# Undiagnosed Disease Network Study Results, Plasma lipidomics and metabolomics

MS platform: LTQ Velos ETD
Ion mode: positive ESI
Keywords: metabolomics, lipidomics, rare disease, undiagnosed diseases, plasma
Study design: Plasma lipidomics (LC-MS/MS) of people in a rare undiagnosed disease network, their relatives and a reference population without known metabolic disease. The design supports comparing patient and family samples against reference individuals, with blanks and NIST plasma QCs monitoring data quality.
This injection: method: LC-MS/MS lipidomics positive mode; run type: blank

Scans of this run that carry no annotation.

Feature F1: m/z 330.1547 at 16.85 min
207.150  100; 186.046  51; 268.225  27; 313.251  22; 312.175  22; 269.272  18; 272.072  16; 145.074  12; 311.164  11; 258.096  11; 169.093  9; 124.021  8; 270.177  7; 302.754  7

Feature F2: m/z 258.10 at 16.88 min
241.130  100; 198.979  70; 240.110  35; 198.062  25; 216.180  12; 189.902  11; 212.091  7; 182.135  5

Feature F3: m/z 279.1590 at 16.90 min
149.024  100; 229.924  32; 239.922  13; 239.902  5

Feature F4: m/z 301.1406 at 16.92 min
245.209  100; 159.007  46; 123.017  44; 153.027  39; 201.211  37; 283.266  37; 195.152  36; 167.113  34; 155.098  30; 241.195  27; 243.175  19; 213.000  18; 158.031  14; 203.098  14

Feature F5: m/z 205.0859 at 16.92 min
149.037  100; 164.012  76; 104.133  15; 187.068  7; 105.045  7

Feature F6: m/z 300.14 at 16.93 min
283.202  100; 282.088  50; 168.002  37; 240.159  28; 254.188  21; 200.025  20; 265.168  17; 179.218  14; 238.787  13; 256.180  12; 172.111  10; 232.048  10; 263.985  8; 199.070  8

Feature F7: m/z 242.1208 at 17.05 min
181.948  100; 224.284  46; 225.188  29; 200.023  17; 207.231  14; 205.177  13; 124.849  8; 165.835  7; 214.140  7; 122.929  6; 195.090  6; 185.198  6; 167.827  6; 119.021  5

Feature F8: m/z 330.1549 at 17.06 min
207.118  100; 186.017  52; 268.334  23; 313.193  22; 312.108  21; 272.141  16; 269.242  14; 145.056  11; 302.941  10; 262.104  9; 270.263  8; 311.294  7; 288.840  7; 124.046  7

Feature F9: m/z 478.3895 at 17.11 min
460.389  100; 461.349  43; 419.141  41; 418.255  34; 442.322  29; 469.437  23; 347.222  20; 443.348  18; 297.220  17; 405.252  16; 437.184  16; 420.260  15; 349.277  15; 344.913  13

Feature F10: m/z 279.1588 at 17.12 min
149.023  100; 229.924  32; 239.922  12

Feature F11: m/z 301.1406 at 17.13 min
240.228  100; 283.163  25; 189.071  24; 250.046  15; 245.144  9; 284.150  9; 159.096  8; 259.311  8; 227.218  8; 255.235  8; 179.227  6; 256.972  6; 219.031  6; 149.128  5

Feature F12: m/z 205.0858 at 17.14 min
163.923  100; 148.978  88; 187.136  13; 104.089  11; 105.097  5; 165.015  4

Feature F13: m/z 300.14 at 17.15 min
282.264  100; 283.264  38; 171.054  16; 186.008  13; 259.195  10; 168.087  9; 226.124  9; 254.232  8; 175.120  7; 292.270  7; 183.179  6; 211.048  6; 180.928  6; 260.884  5

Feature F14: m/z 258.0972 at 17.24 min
241.126  100; 240.174  38; 190.850  13; 213.154  8; 125.031  8; 217.123  7; 196.120  6; 215.230  5; 200.090  5; 161.211  5; 190.014  5; 239.139  4; 142.100  4

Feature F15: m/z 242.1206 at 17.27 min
182.084  100; 224.246  56; 225.233  42; 214.049  26; 208.114  20; 200.920  18; 213.141  9; 168.173  8; 206.185  7; 200.071  6; 203.784  5; 179.099  5; 160.019  4; 156.041  4

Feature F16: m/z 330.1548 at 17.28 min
207.073  100; 186.101  27; 268.272  25; 313.235  16; 312.360  15; 144.962  14; 258.146  11; 311.329  10; 295.285  8; 270.183  8; 255.203  6; 286.150  6; 187.224  5; 137.039  5

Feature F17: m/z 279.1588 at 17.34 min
205.080  100; 148.950  29

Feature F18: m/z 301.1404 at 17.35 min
240.252  100; 255.153  50; 283.186  45; 284.126  34; 170.913  23; 269.171  18; 259.234  15; 189.071  14; 257.101  11; 245.101  8; 282.299  8; 173.037  7; 212.974  7; 178.073  7

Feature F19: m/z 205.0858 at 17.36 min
148.967  100; 163.902  82; 187.107  10; 158.886  7; 104.092  5

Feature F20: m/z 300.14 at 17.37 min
283.241  100; 282.143  62; 200.189  19; 240.286  16; 254.254  14; 168.185  14; 226.258  13; 259.179  13; 265.253  12; 157.921  12; 141.037  12; 183.162  11; 264.259  10; 176.043  8

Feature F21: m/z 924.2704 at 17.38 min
355.070  100; 341.018  45; 285.010  34; 281.052  32; 359.027  30; 299.062  25; 223.064  16; 149.045  15; 266.999  14; 429.087  14; 225.044  11; 371.100  6; 262.023  5; 345.428  4

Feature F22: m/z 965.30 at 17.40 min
947.565  100; 905.385  59; 948.572  41; 946.474  40; 666.722  32; 827.342  30; 832.240  28; 929.590  27; 924.603  22; 454.868  19; 904.490  18; 927.368  18; 763.623  16; 551.433  15

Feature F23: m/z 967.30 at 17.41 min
948.683  100; 949.644  92; 721.560  53; 641.269  49; 648.499  44; 865.319  44; 862.792  38; 725.690  37; 868.101  35; 878.186  30; 751.283  29; 621.220  28; 359.222  28; 879.948  27

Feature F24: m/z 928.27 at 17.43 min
893.181  100; 431.094  75; 355.083  31; 357.076  28; 433.061  28; 430.068  25; 432.139  23; 910.703  18; 429.134  18; 358.067  17; 892.034  16; 343.119  15; 373.107  13; 447.239  13

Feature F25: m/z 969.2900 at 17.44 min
951.288  100; 557.930  63; 953.142  55; 832.774  49; 911.384  34; 451.017  34; 953.983  30; 255.057  30; 449.093  26; 937.415  24; 767.701  23; 902.492  22; 938.762  22; 428.924  21

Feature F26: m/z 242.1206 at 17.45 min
182.006  100; 224.115  63; 168.969  18; 183.039  14; 110.123  14; 138.112  12; 225.114  9; 106.067  9; 211.247  8; 200.011  8; 206.244  8; 215.247  8; 142.076  8; 153.175  6

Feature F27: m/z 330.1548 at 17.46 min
207.130  100; 313.205  36; 186.011  32; 268.243  27; 312.228  21; 311.180  20; 270.307  14; 269.277  12; 144.985  12; 255.145  8; 122.981  7; 124.079  7; 271.266  6; 186.923  6

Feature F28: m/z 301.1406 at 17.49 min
240.147  100; 283.209  16; 284.145  16; 187.132  10; 214.001  8; 240.768  8; 127.083  8; 245.123  8; 273.225  6; 169.092  6; 254.855  5; 197.222  4

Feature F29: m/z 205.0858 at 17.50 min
205.087  100; 163.969  37; 104.070  7; 182.966  5; 182.061  5; 128.051  3

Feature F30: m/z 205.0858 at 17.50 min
148.962  100; 164.012  52; 104.052  13; 187.215  11; 163.184  8; 105.095  4

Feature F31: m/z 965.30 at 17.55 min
947.468  100; 904.951  19; 796.491  17; 603.553  16; 747.659  14; 265.171  13; 929.545  11; 909.504  11; 465.260  11; 598.031  10; 791.803  10; 928.600  10; 921.867  10; 575.346  9

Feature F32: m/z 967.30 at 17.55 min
907.015  100; 949.805  92; 949.186  88; 479.261  72; 831.467  68; 933.780  56; 645.579  51; 415.246  48; 753.718  45; 718.856  45; 931.844  43; 908.598  43; 925.445  42; 874.843  41

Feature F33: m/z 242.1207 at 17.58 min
181.903  100; 224.092  52; 223.196  13; 200.149  11; 225.149  11; 200.773  8; 182.943  6

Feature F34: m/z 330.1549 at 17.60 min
207.172  100; 186.048  47; 313.224  32; 312.249  27; 272.191  21; 311.356  16; 269.241  15; 186.987  13; 270.270  13; 145.030  13; 254.911  8; 289.137  7; 271.116  7; 183.191  7

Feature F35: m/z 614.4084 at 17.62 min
597.378  100; 596.425  40; 415.182  24; 579.233  14; 584.307  14; 585.395  8; 554.438  6; 551.226  6

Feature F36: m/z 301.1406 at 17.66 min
240.303  100; 283.185  27; 241.019  17; 258.920  14; 199.042  12; 197.009  9; 245.109  6; 214.104  6; 231.092  5

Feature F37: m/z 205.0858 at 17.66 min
205.086  100; 163.969  27; 182.965  9; 182.059  6; 177.090  4; 198.117  3; 157.895  3; 152.945  3; 132.983  3; 168.082  3

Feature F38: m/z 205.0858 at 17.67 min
148.963  100; 163.911  84; 105.090  10; 104.031  7

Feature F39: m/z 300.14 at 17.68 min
283.268  100; 152.134  90; 265.236  60; 270.077  32; 186.104  21; 245.193  20; 216.211  20; 201.065  18; 240.262  18; 160.112  16; 154.202  14; 264.153  14; 241.205  13; 160.913  11

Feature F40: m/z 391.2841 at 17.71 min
148.960  100; 280.165  88; 149.979  55; 279.166  41; 166.928  29; 113.155  24; 71.080  18; 114.071  15; 374.346  13; 331.976  12; 167.925  12; 375.306  7; 351.180  7; 262.156  6

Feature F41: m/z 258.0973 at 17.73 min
241.247  100; 199.112  37; 212.853  16; 189.973  16; 186.102  10; 216.186  9; 223.207  9; 200.128  9; 153.074  8; 222.141  7; 229.183  6; 201.216  6; 239.226  6; 195.181  6

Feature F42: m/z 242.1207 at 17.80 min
182.030  100; 224.134  58; 183.071  19; 223.054  15; 225.150  12; 181.053  12; 196.061  11; 165.032  10; 167.034  8; 207.093  8; 206.186  7; 200.112  7; 128.052  7; 188.237  7

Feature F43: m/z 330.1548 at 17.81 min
207.093  100; 186.105  36; 313.256  31; 268.199  26; 312.256  17; 270.122  15; 269.082  12; 256.246  11; 272.250  10; 258.096  10; 255.282  10; 295.180  10; 288.213  8; 302.926  8

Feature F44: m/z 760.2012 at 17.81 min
355.070  100; 281.051  45; 223.064  43; 299.062  36; 285.010  25; 225.043  19; 341.018  16; 359.029  11; 429.089  11; 266.999  10; 371.101  6; 207.033  5; 149.045  5; 297.083  4

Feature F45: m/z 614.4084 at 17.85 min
597.368  100; 596.237  50; 415.187  26; 579.322  14; 584.349  10; 585.470  10; 572.204  8; 554.047  6

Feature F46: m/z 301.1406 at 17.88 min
240.200  100; 284.114  28; 283.160  20; 245.089  15; 241.128  7; 183.093  7; 278.935  6; 282.255  5; 269.142  5; 211.078  5; 167.027  5; 201.085  5; 215.197  5; 155.075  5

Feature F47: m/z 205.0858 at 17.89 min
149.021  100; 163.941  75; 105.110  11; 135.078  6; 187.153  6

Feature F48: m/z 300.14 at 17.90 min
283.189  100; 282.300  50; 240.172  50; 236.861  18; 271.845  16; 128.034  15; 258.996  15; 151.015  14; 184.065  12; 139.988  11; 98.062  11; 234.089  11; 114.136  10; 232.135  9

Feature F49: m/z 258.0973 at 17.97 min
241.075  100; 240.124  48; 199.072  40; 189.972  13; 216.930  12; 214.960  11; 173.088  8; 200.086  7; 163.107  7; 189.106  6; 238.966  6; 185.044  5; 226.111  5; 146.083  5

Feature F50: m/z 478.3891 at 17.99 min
460.277  100; 461.249  52; 418.007  35; 419.132  32; 349.135  29; 437.005  27; 241.064  24; 469.740  22; 347.160  21; 420.253  20; 297.240  19; 357.086  16; 404.110  16; 405.227  14

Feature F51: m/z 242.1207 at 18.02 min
181.866  100; 224.085  48; 225.077  29; 206.209  18; 187.109  11; 130.041  10; 201.068  8; 205.263  8; 197.203  8; 167.215  8; 168.177  7; 110.990  7; 111.899  6; 153.011  6

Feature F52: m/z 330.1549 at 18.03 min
207.045  100; 185.954  41; 313.065  24; 268.216  24; 272.042  19; 312.189  17; 269.294  16; 270.114  14; 311.193  9; 145.013  8; 181.052  7; 295.080  7; 271.095  6; 293.864  6

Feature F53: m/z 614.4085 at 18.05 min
597.303  100; 596.255  45; 415.212  18; 584.381  13; 579.264  11; 585.309  11; 554.103  8; 572.986  7; 572.071  6

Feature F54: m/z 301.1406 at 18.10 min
240.198  100; 283.178  30; 284.223  14; 282.318  13; 170.981  11; 155.180  11; 245.123  10; 255.182  10; 273.273  10; 243.107  10; 213.126  8; 137.072  8; 264.332  6; 177.200  6

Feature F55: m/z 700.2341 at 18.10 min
355.070  100; 281.052  29; 341.018  24; 285.010  24; 299.062  21; 223.064  20; 359.029  19; 266.999  12; 429.090  9; 225.044  7; 371.102  7; 149.045  6

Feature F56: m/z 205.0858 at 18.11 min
205.086  100; 163.968  32; 187.074  7; 105.074  7; 104.071  5; 119.979  4; 187.110  4; 188.076  4; 173.923  4; 109.013  3

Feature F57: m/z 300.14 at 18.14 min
282.182  100; 283.158  72; 127.005  47; 212.119  24; 123.097  19; 161.011  18; 111.066  16; 147.002  12; 142.930  12; 189.235  11; 239.843  11; 220.837  9; 271.995  8; 259.019  8

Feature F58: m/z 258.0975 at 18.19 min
241.105  100; 240.119  76; 199.039  69; 189.960  29; 188.087  23; 239.130  15; 158.030  13; 216.920  12; 221.986  9; 140.088  8; 235.911  6; 129.893  6; 212.079  6; 126.996  5

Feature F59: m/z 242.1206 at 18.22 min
182.015  100; 224.100  58; 225.144  46; 183.059  26; 223.090  18; 196.111  16; 141.992  8; 181.099  7; 199.982  6; 126.071  6; 160.184  5; 214.161  5; 200.927  4; 141.137  4

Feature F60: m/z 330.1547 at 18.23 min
207.062  100; 186.028  54; 313.142  38; 145.075  27; 312.242  26; 268.306  24; 272.242  15; 197.085  13; 295.235  12; 270.174  11; 255.177  11; 213.212  11; 311.263  10; 124.028  9

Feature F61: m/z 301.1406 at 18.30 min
240.146  100; 240.914  20; 175.141  10; 283.120  10; 284.288  9; 273.125  8; 219.154  7; 255.282  7; 164.916  5; 136.999  5; 171.064  5; 97.074  5; 140.980  4; 169.063  4

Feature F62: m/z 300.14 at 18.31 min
283.196  100; 282.183  59; 140.010  21; 205.936  18; 203.075  14; 218.149  12; 245.126  10; 200.051  10; 183.041  9; 272.116  9; 283.933  8; 151.179  7; 237.227  6; 95.044  5

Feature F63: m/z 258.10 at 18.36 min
241.222  100; 199.051  60; 240.293  53; 197.103  17; 190.028  12; 239.263  11; 223.084  10; 218.046  8; 156.119  8; 136.036  7; 230.067  7; 198.059  6; 181.220  6; 111.069  5

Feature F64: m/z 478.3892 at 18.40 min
460.331  100; 461.251  66; 419.296  63; 418.075  42; 437.097  34; 349.274  29; 405.196  26; 443.449  24; 436.157  23; 420.234  22; 437.914  22; 468.960  21; 347.219  20; 390.243  17

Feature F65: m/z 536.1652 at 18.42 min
281.052  100; 299.062  78; 415.038  60; 149.045  55; 344.977  18; 341.018  16; 221.085  15; 359.029  14; 147.066  14; 326.966  13; 223.064  12; 167.056  7; 239.095  5

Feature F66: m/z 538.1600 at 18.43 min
417.035  100; 283.049  97; 281.052  84; 149.045  83; 301.059  78; 299.062  65; 282.052  42; 300.062  30; 151.042  24; 346.975  22; 147.066  20; 343.016  18; 221.084  18; 361.026  17

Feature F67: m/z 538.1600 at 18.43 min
521.073  100; 505.022  58; 283.059  16; 281.057  11; 520.066  7; 282.030  6

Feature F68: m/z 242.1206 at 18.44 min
181.966  100; 224.083  51; 199.153  23; 183.034  20; 200.214  18; 200.978  18; 225.057  15; 109.146  9; 206.772  7; 154.096  6; 185.178  6; 163.168  6; 140.960  6; 139.900  5

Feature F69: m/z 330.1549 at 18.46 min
207.073  100; 186.062  50; 268.219  31; 313.129  22; 312.259  21; 272.183  14; 270.196  13; 311.371  11; 255.090  11; 145.077  9; 289.025  8; 258.181  8; 269.194  7; 137.115  7

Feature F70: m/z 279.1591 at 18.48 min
205.082  100; 149.030  25

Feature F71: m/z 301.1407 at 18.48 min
240.210  100; 283.254  32; 284.064  13; 259.164  12; 241.108  9; 106.103  8; 284.724  7; 245.155  7; 199.044  6; 171.103  6; 264.879  5; 167.849  5; 273.138  5; 129.029  4

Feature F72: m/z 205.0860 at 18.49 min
205.086  100; 163.969  38; 104.070  9; 182.964  6; 119.978  6; 192.980  6; 194.996  5; 182.061  5; 109.148  4; 178.808  4; 105.072  4; 128.076  4; 98.053  3; 117.928  3

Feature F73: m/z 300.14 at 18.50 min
283.336  100; 265.212  35; 282.249  32; 240.151  21; 211.222  17; 272.259  11; 270.231  10; 254.968  9; 180.125  8; 125.098  7; 259.964  7; 201.022  6; 281.277  6; 169.092  5

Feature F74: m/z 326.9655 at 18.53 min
326.966  100; 215.071  4; 266.990  2; 224.979  1; 311.944  1; 290.809  1; 280.812  1; 265.252  1; 98.984  1; 137.023  1; 303.828  1

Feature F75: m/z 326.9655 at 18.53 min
309.273  100; 265.282  76; 308.351  55; 267.254  35; 197.063  31; 251.135  29; 175.054  28; 239.253  24; 133.064  23; 177.161  19; 286.270  17; 193.119  15; 121.121  15; 151.100  15

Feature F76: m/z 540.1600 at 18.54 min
283.049  100; 419.033  73; 301.059  71; 149.045  55; 151.042  39; 285.046  34; 284.049  33; 303.057  30; 281.051  27; 282.052  25; 417.035  25; 300.062  24; 302.060  22; 418.035  19

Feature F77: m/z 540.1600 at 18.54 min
523.072  100; 507.062  47; 283.087  16; 285.066  7; 284.020  5

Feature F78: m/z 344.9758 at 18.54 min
104.992  100; 304.042  53; 197.078  46; 262.982  42; 271.116  36; 123.042  35; 322.054  32; 285.946  28; 244.885  27; 294.022  21; 194.006  20; 177.121  17; 185.939  17; 193.957  17

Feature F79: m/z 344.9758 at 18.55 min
327.255  100; 304.021  58; 285.141  37; 271.169  37; 322.021  29; 255.130  20; 136.984  15; 263.149  15; 123.072  13; 287.148  13; 186.058  12; 283.340  12; 328.306  11; 205.198  10

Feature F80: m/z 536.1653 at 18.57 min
281.052  100; 299.062  74; 415.038  55; 149.045  51; 344.977  16; 341.018  15; 221.085  14; 147.066  13; 359.029  11; 223.064  11; 326.967  11; 167.056  8; 239.095  4

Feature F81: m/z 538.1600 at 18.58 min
417.035  100; 283.049  95; 149.045  83; 281.051  82; 301.059  71; 299.062  58; 282.052  37; 300.062  28; 147.066  21; 346.974  21; 151.042  18; 343.016  17; 328.964  16; 361.027  16

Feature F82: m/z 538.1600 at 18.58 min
521.020  100; 505.025  50; 283.040  14; 281.007  11; 300.985  5; 281.996  5

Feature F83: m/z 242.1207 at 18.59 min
182.020  100; 224.101  28; 200.037  22; 200.968  8; 168.052  5; 199.030  4; 183.131  4; 225.099  4

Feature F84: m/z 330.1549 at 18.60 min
207.087  100; 185.981  67; 313.062  40; 268.330  31; 312.143  27; 311.338  21; 272.051  15; 270.159  14; 269.275  14; 285.893  11; 295.237  11; 255.179  10; 187.079  10; 181.157  9

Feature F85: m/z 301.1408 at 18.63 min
284.275  100; 197.024  69; 173.148  60; 175.121  60; 269.280  57; 260.004  52; 231.156  48; 111.102  48; 161.100  45; 236.955  44; 228.863  41; 242.017  39; 199.020  35; 200.942  32

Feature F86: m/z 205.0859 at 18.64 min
148.931  100; 163.907  82; 104.017  14; 187.042  8

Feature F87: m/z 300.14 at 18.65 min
283.128  100; 282.152  91; 240.105  31; 152.941  28; 200.216  19; 258.106  19; 147.108  17; 114.111  16; 256.141  12; 245.189  7; 179.106  6; 159.041  6; 183.162  6; 223.207  5

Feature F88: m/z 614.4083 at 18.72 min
597.415  100; 596.505  36; 415.228  32; 579.391  20; 584.348  14; 585.418  10; 572.228  8; 595.598  5; 353.338  4

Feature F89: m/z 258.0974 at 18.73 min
241.060  100; 199.036  54; 239.954  46; 198.165  17; 226.087  16; 213.228  13; 212.218  10; 181.064  10; 196.940  9; 170.831  9; 239.036  8; 216.063  8; 190.050  7; 190.868  7

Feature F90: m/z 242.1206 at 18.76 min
181.996  100; 224.123  43; 225.126  21; 223.233  15; 183.087  9; 196.240  7; 200.864  5; 207.115  4

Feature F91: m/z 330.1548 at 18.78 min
207.160  100; 186.074  37; 312.322  22; 268.232  22; 313.218  21; 258.162  16; 255.158  16; 145.163  12; 311.351  12; 269.271  12; 272.172  12; 270.160  11; 271.008  10; 187.001  9
